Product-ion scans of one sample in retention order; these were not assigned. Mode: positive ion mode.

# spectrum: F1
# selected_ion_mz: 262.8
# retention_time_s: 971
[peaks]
{257.3, 8}
{253.1, 5}
{244.4, 9}
{236.0, 8}
{235.0, 100}
{234.4, 16}
{229.7, 7}
{226.2, 11}
{220.5, 6}
{218.0, 13}
{216.9, 9}
{215.9, 5}
{206.8, 6}
{189.2, 8}
{157.0, 6}
{136.9, 10}
{136.0, 54}
{82.1, 5}

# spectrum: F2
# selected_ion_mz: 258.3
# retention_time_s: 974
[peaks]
{253.7, 28}
{252.7, 36}
{249.4, 26}
{247.0, 12}
{241.1, 36}
{240.1, 100}
{238.9, 28}
{235.8, 18}
{214.1, 21}
{212.9, 31}
{212.0, 24}
{210.8, 13}
{183.1, 45}
{180.9, 25}
{174.8, 18}
{172.1, 14}
{136.2, 20}
{119.0, 19}

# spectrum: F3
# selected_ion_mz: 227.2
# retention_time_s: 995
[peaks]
{227.2, 5}
{210.2, 4}
{209.1, 100}
{199.1, 12}
{197.9, 8}
{193.9, 2}
{173.2, 5}
{168.8, 3}
{148.0, 2}
{142.9, 2}
{116.3, 4}
{114.0, 5}
{100.0, 16}
{85.9, 5}

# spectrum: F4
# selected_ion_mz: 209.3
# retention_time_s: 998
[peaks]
{209.1, 42}
{206.9, 23}
{194.4, 26}
{191.8, 46}
{191.0, 47}
{186.0, 21}
{182.0, 16}
{181.0, 100}
{172.9, 15}
{168.0, 17}
{166.9, 16}
{162.8, 29}
{152.8, 33}
{149.2, 25}
{138.7, 68}
{99.9, 32}
{99.2, 15}
{94.7, 16}

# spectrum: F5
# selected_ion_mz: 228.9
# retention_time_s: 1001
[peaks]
{229.2, 6}
{210.9, 100}
{210.1, 16}
{209.4, 7}
{196.0, 8}
{195.0, 3}
{192.9, 15}
{183.0, 4}
{156.6, 4}
{146.8, 50}
{140.8, 6}
{130.0, 2}
{128.8, 60}
{128.1, 4}
{125.8, 4}
{123.7, 3}
{110.9, 8}
{100.2, 4}

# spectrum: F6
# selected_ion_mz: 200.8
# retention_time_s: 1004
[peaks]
{201.0, 3}
{182.9, 33}
{176.5, 6}
{164.8, 2}
{158.9, 5}
{146.8, 11}
{146.1, 6}
{128.8, 100}
{128.1, 5}
{127.5, 3}
{110.9, 21}
{101.0, 4}

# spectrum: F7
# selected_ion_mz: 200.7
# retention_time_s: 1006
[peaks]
{197.3, 4}
{182.9, 51}
{182.1, 4}
{176.7, 13}
{165.1, 2}
{158.8, 10}
{157.1, 2}
{146.8, 30}
{145.6, 3}
{128.8, 100}
{128.2, 22}
{118.7, 2}
{110.8, 14}
{86.0, 3}

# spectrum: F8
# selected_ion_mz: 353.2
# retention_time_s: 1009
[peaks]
{352.8, 39}
{339.5, 46}
{336.2, 23}
{335.2, 43}
{334.4, 27}
{331.1, 27}
{325.2, 39}
{324.2, 34}
{321.0, 39}
{311.2, 25}
{309.2, 46}
{307.8, 32}
{288.5, 31}
{257.3, 20}
{243.1, 28}
{224.9, 100}
{221.0, 43}
{169.0, 18}

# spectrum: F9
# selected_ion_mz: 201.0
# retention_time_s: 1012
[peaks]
{200.7, 4}
{182.9, 30}
{154.0, 2}
{152.8, 2}
{146.7, 18}
{128.8, 100}
{126.8, 3}
{110.8, 21}
{100.8, 4}

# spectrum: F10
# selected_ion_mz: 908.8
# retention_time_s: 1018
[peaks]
{908.6, 55}
{897.7, 33}
{873.3, 34}
{862.3, 32}
{857.7, 60}
{856.4, 37}
{844.4, 34}
{839.5, 57}
{823.1, 100}
{776.3, 41}
{773.6, 46}
{721.7, 47}
{711.2, 65}
{674.3, 49}
{656.8, 51}
{629.9, 36}
{610.7, 41}
{510.2, 43}

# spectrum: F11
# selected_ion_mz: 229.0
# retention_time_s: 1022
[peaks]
{228.9, 8}
{210.9, 100}
{210.2, 18}
{193.0, 35}
{183.0, 10}
{182.1, 7}
{175.1, 9}
{157.1, 3}
{146.9, 69}
{146.2, 18}
{140.8, 13}
{128.8, 78}
{128.0, 7}
{123.1, 4}
{110.9, 5}
{110.3, 4}
{100.9, 15}
{83.0, 2}

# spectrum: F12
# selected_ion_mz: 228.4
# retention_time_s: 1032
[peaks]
{211.1, 13}
{210.2, 59}
{209.0, 100}
{204.5, 29}
{199.8, 9}
{198.8, 14}
{186.8, 29}
{182.8, 5}
{181.8, 6}
{169.0, 10}
{166.2, 5}
{148.9, 5}
{116.6, 7}
{113.9, 11}
{101.0, 9}
{100.1, 8}
{95.9, 8}
{85.8, 7}

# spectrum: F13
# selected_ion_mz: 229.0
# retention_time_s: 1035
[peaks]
{211.0, 100}
{210.3, 25}
{209.4, 5}
{206.9, 3}
{193.0, 37}
{186.8, 3}
{182.9, 7}
{146.8, 83}
{145.3, 4}
{140.9, 10}
{136.2, 4}
{128.8, 68}
{128.0, 8}
{126.5, 3}
{114.2, 3}
{110.7, 15}
{100.9, 7}
{82.9, 8}

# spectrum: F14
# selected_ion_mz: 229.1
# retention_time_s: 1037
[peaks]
{229.5, 3}
{210.9, 100}
{210.2, 24}
{199.2, 3}
{192.9, 21}
{186.9, 5}
{171.0, 2}
{146.8, 61}
{145.5, 4}
{140.9, 19}
{128.8, 60}
{127.0, 3}
{111.0, 15}
{108.1, 3}
{101.0, 6}
{98.4, 3}
{82.9, 2}
{70.8, 6}

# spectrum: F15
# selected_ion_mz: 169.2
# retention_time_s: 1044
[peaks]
{169.1, 100}
{140.9, 16}
{92.0, 10}
{70.0, 15}

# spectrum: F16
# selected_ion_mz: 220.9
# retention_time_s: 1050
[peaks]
{204.2, 8}
{202.8, 100}
{193.1, 3}
{192.2, 3}
{191.6, 4}
{190.1, 2}
{184.8, 9}
{175.4, 3}
{172.8, 23}
{129.0, 19}
{121.1, 3}
{120.4, 4}
{104.8, 12}
{98.9, 6}
{86.9, 4}

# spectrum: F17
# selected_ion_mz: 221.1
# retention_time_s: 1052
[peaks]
{221.1, 3}
{205.1, 5}
{204.1, 8}
{202.8, 100}
{201.9, 5}
{200.8, 2}
{192.9, 2}
{192.0, 6}
{185.0, 12}
{172.7, 47}
{160.0, 2}
{137.0, 3}
{128.9, 29}
{121.0, 8}
{116.9, 3}
{104.8, 12}
{98.9, 12}
{86.9, 8}

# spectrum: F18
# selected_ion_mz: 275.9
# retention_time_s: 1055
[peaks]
{269.3, 32}
{259.2, 61}
{257.9, 64}
{257.0, 81}
{254.5, 48}
{252.8, 63}
{248.0, 85}
{246.6, 98}
{230.1, 39}
{228.8, 21}
{226.8, 42}
{206.6, 100}
{202.1, 22}
{191.0, 31}
{186.8, 66}
{158.9, 23}
{132.0, 35}
{109.7, 57}

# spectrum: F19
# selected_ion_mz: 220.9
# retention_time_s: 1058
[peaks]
{220.9, 29}
{215.4, 15}
{207.0, 9}
{205.1, 23}
{204.1, 47}
{202.8, 100}
{193.0, 24}
{192.0, 50}
{178.6, 16}
{173.2, 9}
{165.0, 27}
{151.2, 9}
{135.9, 22}
{128.7, 22}
{124.2, 11}
{104.7, 28}
{98.7, 18}
{90.7, 9}

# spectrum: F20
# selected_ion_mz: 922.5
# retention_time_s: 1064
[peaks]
{905.3, 45}
{886.0, 62}
{876.4, 36}
{860.2, 42}
{839.5, 30}
{809.4, 29}
{794.7, 29}
{792.6, 53}
{791.2, 36}
{786.1, 62}
{775.4, 35}
{760.5, 45}
{750.1, 50}
{709.5, 51}
{708.7, 47}
{482.3, 30}
{417.2, 100}
{302.9, 38}

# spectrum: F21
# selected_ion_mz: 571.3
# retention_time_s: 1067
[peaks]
{571.4, 77}
{555.0, 87}
{553.2, 82}
{542.0, 49}
{540.1, 56}
{531.8, 83}
{527.6, 75}
{525.9, 100}
{484.1, 40}
{463.0, 64}
{456.6, 84}
{453.4, 42}
{442.0, 62}
{429.9, 71}
{381.4, 66}
{380.2, 49}
{279.2, 63}
{181.9, 43}

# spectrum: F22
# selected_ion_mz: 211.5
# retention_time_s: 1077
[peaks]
{195.2, 13}
{194.0, 24}
{193.0, 53}
{184.0, 6}
{183.0, 100}
{175.0, 8}
{167.3, 6}
{164.7, 6}
{154.5, 7}
{147.4, 6}
{141.1, 6}
{138.1, 13}
{127.0, 7}
{110.9, 4}
{97.8, 4}
{93.9, 16}
{85.9, 26}
{70.0, 23}

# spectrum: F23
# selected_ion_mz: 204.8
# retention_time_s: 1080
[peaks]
{202.7, 15}
{196.7, 27}
{194.4, 20}
{189.9, 25}
{189.0, 48}
{187.1, 76}
{185.9, 45}
{177.0, 76}
{176.0, 100}
{163.3, 22}
{162.4, 24}
{160.7, 22}
{149.0, 16}
{148.1, 14}
{134.3, 24}
{122.0, 32}
{120.0, 35}
{115.8, 14}

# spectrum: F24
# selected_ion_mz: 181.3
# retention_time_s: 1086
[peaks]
{176.7, 6}
{175.9, 12}
{169.6, 5}
{166.4, 14}
{164.0, 7}
{163.1, 12}
{157.0, 16}
{153.9, 24}
{153.1, 100}
{149.5, 4}
{140.5, 5}
{139.7, 7}
{132.6, 4}
{124.7, 5}
{122.2, 7}
{121.4, 5}
{96.1, 23}
{95.0, 7}

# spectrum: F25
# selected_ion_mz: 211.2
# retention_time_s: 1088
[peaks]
{194.2, 24}
{192.9, 27}
{184.0, 4}
{183.1, 100}
{182.0, 6}
{179.1, 4}
{166.9, 6}
{166.1, 8}
{154.9, 15}
{145.7, 5}
{142.4, 6}
{141.1, 4}
{138.2, 13}
{127.1, 2}
{119.2, 5}
{111.0, 2}
{85.9, 17}
{70.1, 25}

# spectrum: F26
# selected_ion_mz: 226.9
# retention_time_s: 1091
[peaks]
{227.1, 7}
{211.7, 5}
{209.1, 100}
{202.9, 5}
{199.0, 13}
{198.1, 11}
{186.9, 2}
{183.9, 2}
{182.4, 4}
{181.5, 18}
{145.0, 4}
{126.9, 3}
{116.9, 8}
{114.1, 6}
{99.9, 18}
{98.1, 5}
{96.0, 3}
{86.0, 4}

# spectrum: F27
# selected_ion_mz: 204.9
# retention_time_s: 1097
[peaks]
{205.2, 68}
{203.2, 29}
{194.0, 43}
{190.2, 44}
{189.4, 28}
{188.0, 37}
{186.8, 30}
{185.9, 76}
{177.0, 62}
{176.2, 81}
{174.9, 14}
{157.9, 21}
{148.9, 100}
{147.0, 16}
{141.4, 17}
{134.9, 17}
{132.1, 21}
{120.0, 13}

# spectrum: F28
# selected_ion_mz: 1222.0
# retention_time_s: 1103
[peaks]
{1090.7, 6}
{1090.0, 100}
{1008.2, 5}
{990.0, 74}
{989.3, 5}
{978.1, 40}
{958.4, 6}
{957.7, 10}
{889.9, 8}
{878.1, 35}
{866.1, 10}
{864.0, 4}
{778.2, 7}
{765.8, 7}
{758.2, 8}
{676.0, 6}
{517.0, 5}
{454.1, 6}

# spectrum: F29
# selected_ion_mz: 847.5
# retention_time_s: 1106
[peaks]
{829.3, 32}
{828.6, 59}
{810.9, 100}
{800.5, 23}
{799.1, 65}
{793.8, 32}
{789.3, 52}
{786.2, 94}
{780.2, 59}
{760.3, 48}
{748.2, 63}
{746.3, 34}
{707.0, 39}
{704.0, 44}
{701.1, 37}
{681.6, 32}
{638.5, 37}
{521.3, 19}

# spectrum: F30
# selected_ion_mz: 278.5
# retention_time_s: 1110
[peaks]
{261.1, 100}
{259.9, 83}
{254.7, 60}
{250.5, 24}
{246.1, 52}
{239.6, 23}
{236.8, 23}
{233.7, 44}
{232.3, 69}
{231.0, 37}
{219.0, 39}
{214.0, 48}
{212.0, 22}
{210.9, 25}
{203.9, 36}
{190.0, 28}
{180.1, 45}
{146.4, 40}

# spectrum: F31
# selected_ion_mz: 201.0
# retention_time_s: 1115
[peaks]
{182.9, 36}
{182.1, 2}
{177.6, 2}
{176.3, 3}
{173.0, 6}
{172.0, 15}
{171.0, 4}
{168.9, 2}
{158.9, 3}
{154.9, 3}
{152.8, 6}
{146.8, 24}
{128.8, 100}
{126.8, 4}
{110.9, 19}
{100.9, 4}

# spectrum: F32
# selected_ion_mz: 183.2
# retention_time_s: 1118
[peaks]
{183.2, 100}
{159.5, 10}
{158.7, 3}
{157.3, 1}
{154.1, 1}
{141.7, 2}
{138.2, 2}
{85.9, 4}

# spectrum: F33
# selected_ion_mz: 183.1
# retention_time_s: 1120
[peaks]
{183.2, 100}
{159.6, 7}
{154.9, 19}
{142.0, 1}
{138.0, 6}
{127.0, 2}
{125.9, 2}
{113.8, 4}

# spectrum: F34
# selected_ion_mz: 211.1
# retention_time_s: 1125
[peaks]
{194.8, 5}
{194.1, 58}
{193.1, 27}
{191.8, 3}
{184.0, 4}
{183.1, 100}
{182.4, 6}
{175.1, 2}
{170.0, 5}
{166.1, 20}
{154.9, 23}
{140.9, 2}
{138.0, 14}
{126.9, 8}
{85.9, 9}
{69.9, 84}
{68.7, 3}
{65.0, 3}

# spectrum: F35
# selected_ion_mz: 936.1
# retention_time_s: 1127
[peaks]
{926.7, 25}
{918.2, 39}
{917.1, 100}
{903.8, 69}
{892.5, 12}
{878.9, 19}
{871.4, 13}
{868.8, 13}
{867.5, 79}
{848.0, 13}
{844.6, 12}
{842.0, 26}
{830.6, 15}
{785.4, 18}
{770.4, 33}
{658.2, 40}
{627.2, 24}
{425.7, 38}

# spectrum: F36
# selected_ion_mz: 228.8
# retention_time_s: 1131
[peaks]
{229.2, 9}
{212.2, 6}
{210.9, 100}
{209.9, 9}
{204.7, 6}
{199.9, 5}
{193.0, 15}
{186.8, 4}
{182.1, 7}
{171.0, 14}
{169.0, 5}
{146.8, 51}
{144.1, 19}
{140.8, 16}
{128.8, 54}
{126.9, 7}
{100.9, 6}
{82.8, 4}

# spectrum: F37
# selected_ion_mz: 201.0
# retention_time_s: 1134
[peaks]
{183.0, 26}
{182.3, 2}
{172.8, 5}
{159.9, 4}
{158.9, 5}
{146.7, 12}
{128.8, 100}
{127.6, 4}
{110.9, 21}
{100.9, 4}

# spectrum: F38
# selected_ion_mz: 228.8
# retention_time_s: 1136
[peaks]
{229.0, 11}
{210.8, 100}
{204.4, 7}
{201.1, 3}
{200.0, 6}
{192.9, 5}
{187.0, 5}
{181.8, 3}
{171.1, 3}
{146.8, 37}
{146.1, 3}
{144.0, 6}
{140.9, 6}
{131.0, 3}
{128.8, 41}
{110.8, 4}
{82.9, 3}
{70.8, 4}

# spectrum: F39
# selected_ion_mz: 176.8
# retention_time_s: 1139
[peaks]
{176.9, 100}
{170.6, 14}
{166.6, 6}
{159.9, 12}
{159.0, 80}
{158.2, 41}
{149.1, 20}
{148.1, 15}
{145.1, 13}
{135.4, 3}
{133.7, 8}
{130.8, 6}
{129.2, 6}
{121.1, 14}
{119.8, 11}
{107.1, 6}
{69.2, 3}

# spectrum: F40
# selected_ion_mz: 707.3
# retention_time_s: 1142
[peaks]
{694.2, 15}
{689.7, 72}
{688.8, 100}
{685.2, 29}
{683.0, 16}
{675.3, 18}
{668.3, 32}
{664.5, 18}
{636.1, 22}
{622.6, 26}
{603.8, 43}
{593.5, 44}
{592.8, 27}
{574.0, 25}
{522.1, 23}
{370.2, 52}
{329.3, 34}
{272.3, 14}

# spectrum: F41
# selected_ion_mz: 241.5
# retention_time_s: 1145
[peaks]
{241.5, 53}
{226.9, 100}
{224.9, 16}
{224.0, 15}
{223.3, 27}
{213.2, 34}
{211.6, 11}
{205.2, 11}
{200.2, 14}
{197.0, 20}
{196.0, 11}
{194.2, 17}
{191.1, 20}
{183.2, 10}
{180.6, 15}
{171.1, 19}
{169.1, 19}
{114.1, 12}

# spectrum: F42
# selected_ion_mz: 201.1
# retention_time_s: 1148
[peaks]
{182.9, 39}
{174.0, 3}
{152.7, 3}
{146.5, 17}
{128.7, 100}
{127.0, 2}
{118.9, 2}
{110.9, 20}
{66.5, 3}

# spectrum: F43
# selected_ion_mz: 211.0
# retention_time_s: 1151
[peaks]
{194.2, 7}
{192.9, 6}
{183.0, 100}
{182.0, 3}
{166.3, 4}
{155.0, 25}
{138.2, 7}
{137.1, 2}
{85.9, 27}
{69.9, 9}

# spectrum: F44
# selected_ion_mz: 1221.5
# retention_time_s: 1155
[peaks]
{1163.7, 8}
{1139.4, 6}
{1121.1, 6}
{1089.9, 100}
{1024.5, 7}
{990.1, 36}
{978.4, 17}
{969.8, 5}
{890.0, 31}
{878.1, 16}
{867.4, 6}
{866.0, 6}
{845.2, 4}
{778.0, 20}
{766.3, 9}
{758.1, 5}
{677.6, 5}
{554.2, 8}

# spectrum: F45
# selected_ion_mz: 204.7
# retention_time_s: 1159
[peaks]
{202.7, 27}
{196.1, 71}
{194.2, 44}
{188.8, 68}
{187.0, 100}
{186.2, 54}
{180.0, 32}
{177.2, 74}
{172.1, 18}
{163.2, 15}
{162.1, 21}
{159.3, 74}
{157.8, 29}
{149.2, 27}
{136.0, 69}
{121.2, 25}
{120.0, 47}
{97.1, 15}

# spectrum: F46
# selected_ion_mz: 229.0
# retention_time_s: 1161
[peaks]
{227.2, 6}
{210.9, 100}
{210.0, 22}
{208.8, 10}
{200.0, 6}
{196.7, 6}
{193.0, 18}
{185.3, 3}
{183.0, 10}
{169.0, 3}
{146.8, 47}
{141.0, 9}
{128.9, 86}
{114.8, 4}
{110.7, 19}
{106.5, 3}
{101.0, 4}
{92.9, 4}

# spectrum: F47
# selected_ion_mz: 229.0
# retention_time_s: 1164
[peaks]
{229.1, 10}
{211.0, 100}
{210.1, 30}
{204.4, 4}
{200.7, 4}
{199.8, 4}
{193.0, 27}
{192.0, 4}
{187.8, 4}
{183.4, 5}
{170.3, 4}
{159.0, 6}
{146.8, 83}
{140.7, 19}
{128.8, 69}
{110.9, 18}
{101.0, 10}
{83.0, 5}

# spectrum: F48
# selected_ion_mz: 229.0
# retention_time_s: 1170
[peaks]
{211.8, 2}
{210.9, 100}
{210.0, 12}
{193.0, 20}
{146.8, 45}
{140.8, 7}
{128.7, 59}
{113.0, 3}
{110.9, 5}
{83.0, 3}

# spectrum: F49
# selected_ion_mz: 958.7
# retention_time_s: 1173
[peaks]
{940.7, 31}
{939.9, 87}
{927.4, 65}
{922.2, 63}
{916.7, 53}
{915.7, 68}
{911.9, 52}
{910.5, 32}
{877.7, 100}
{873.9, 100}
{843.9, 40}
{833.2, 39}
{803.8, 62}
{787.3, 48}
{707.9, 36}
{626.3, 89}
{602.1, 49}
{458.9, 64}

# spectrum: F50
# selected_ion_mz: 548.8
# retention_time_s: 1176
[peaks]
{549.1, 100}
{531.0, 85}
{505.0, 24}
{504.4, 40}
{502.0, 40}
{501.2, 49}
{492.2, 41}
{489.8, 37}
{489.0, 32}
{481.0, 51}
{466.0, 50}
{450.0, 65}
{431.2, 32}
{417.3, 62}
{413.9, 25}
{413.0, 50}
{389.8, 48}
{348.4, 53}

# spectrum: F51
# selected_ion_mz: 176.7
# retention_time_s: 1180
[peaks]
{176.8, 66}
{158.9, 100}
{158.3, 14}
{152.4, 11}
{149.1, 25}
{148.0, 9}
{144.9, 4}
{135.0, 33}
{132.8, 4}
{120.6, 3}
{116.9, 13}
{94.1, 8}

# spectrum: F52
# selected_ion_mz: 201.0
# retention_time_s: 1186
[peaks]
{182.9, 32}
{177.6, 5}
{165.0, 2}
{159.0, 2}
{146.7, 17}
{128.8, 100}
{128.1, 15}
{110.9, 21}
{100.7, 4}
{82.9, 2}

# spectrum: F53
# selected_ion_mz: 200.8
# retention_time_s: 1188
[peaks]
{182.9, 49}
{177.7, 2}
{176.6, 11}
{172.8, 2}
{159.8, 2}
{158.6, 7}
{152.4, 2}
{146.7, 27}
{128.8, 100}
{126.4, 2}
{114.0, 3}
{110.9, 19}

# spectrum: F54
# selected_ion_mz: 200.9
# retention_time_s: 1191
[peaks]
{201.0, 4}
{182.9, 34}
{182.1, 3}
{176.6, 4}
{173.0, 5}
{152.9, 4}
{146.8, 21}
{146.1, 2}
{132.8, 2}
{128.8, 100}
{128.0, 16}
{111.8, 3}
{110.8, 24}
{100.9, 4}
{82.9, 6}

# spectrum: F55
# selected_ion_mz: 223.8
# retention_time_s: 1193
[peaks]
{221.1, 25}
{206.1, 22}
{205.1, 69}
{199.7, 17}
{198.8, 11}
{195.1, 36}
{193.8, 25}
{189.8, 15}
{185.2, 19}
{181.0, 11}
{177.0, 16}
{166.7, 22}
{165.6, 11}
{164.9, 100}
{163.3, 11}
{120.2, 14}
{92.9, 35}
{68.2, 12}

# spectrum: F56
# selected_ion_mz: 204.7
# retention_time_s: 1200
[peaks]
{202.7, 26}
{195.0, 27}
{194.3, 10}
{189.0, 36}
{186.9, 20}
{185.5, 39}
{177.0, 100}
{176.2, 32}
{174.7, 59}
{162.7, 84}
{162.0, 70}
{149.0, 8}
{148.0, 29}
{147.0, 22}
{146.1, 17}
{133.6, 43}
{94.8, 21}
{93.6, 12}

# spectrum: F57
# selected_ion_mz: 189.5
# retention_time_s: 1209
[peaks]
{182.5, 20}
{175.1, 50}
{174.2, 96}
{172.1, 41}
{171.2, 42}
{163.1, 100}
{162.0, 34}
{161.0, 86}
{147.7, 22}
{145.7, 25}
{143.0, 11}
{141.9, 47}
{136.3, 36}
{133.0, 33}
{123.9, 11}
{120.1, 22}
{114.8, 13}
{98.6, 45}

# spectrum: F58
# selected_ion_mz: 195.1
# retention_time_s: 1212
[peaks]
{195.0, 16}
{182.8, 7}
{179.7, 4}
{177.3, 25}
{165.9, 6}
{153.9, 6}
{153.2, 5}
{152.1, 6}
{150.9, 6}
{146.9, 18}
{138.0, 100}
{137.2, 3}
{135.0, 44}
{123.9, 6}
{112.9, 6}
{81.1, 3}
{70.1, 9}
{57.9, 8}

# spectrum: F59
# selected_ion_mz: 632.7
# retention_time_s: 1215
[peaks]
{615.3, 95}
{613.7, 17}
{605.2, 43}
{604.1, 20}
{603.3, 37}
{602.0, 60}
{578.8, 20}
{575.3, 65}
{572.8, 100}
{564.8, 17}
{557.8, 35}
{522.0, 14}
{521.0, 17}
{486.2, 41}
{432.4, 31}
{332.7, 62}
{323.9, 21}
{239.7, 17}

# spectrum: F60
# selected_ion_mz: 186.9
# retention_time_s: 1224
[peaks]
{183.3, 23}
{181.6, 67}
{177.4, 7}
{172.8, 19}
{170.8, 5}
{169.9, 6}
{168.9, 16}
{163.8, 100}
{159.0, 14}
{158.3, 5}
{146.7, 12}
{145.5, 11}
{142.8, 6}
{128.9, 20}
{114.4, 12}
{88.8, 6}
{81.2, 12}
{70.0, 5}

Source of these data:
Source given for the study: lichen-associated bacterial communities
MS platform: Ion trap LC/MS Thermo
Preparation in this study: Bacterial extracts analysed by LC-MS on a Thermo ion trap instrument in positive ionisation mode.
Method: positive mode, ion trap LC-MS
Study: lichen-associated bacterial communities extracts positive mode
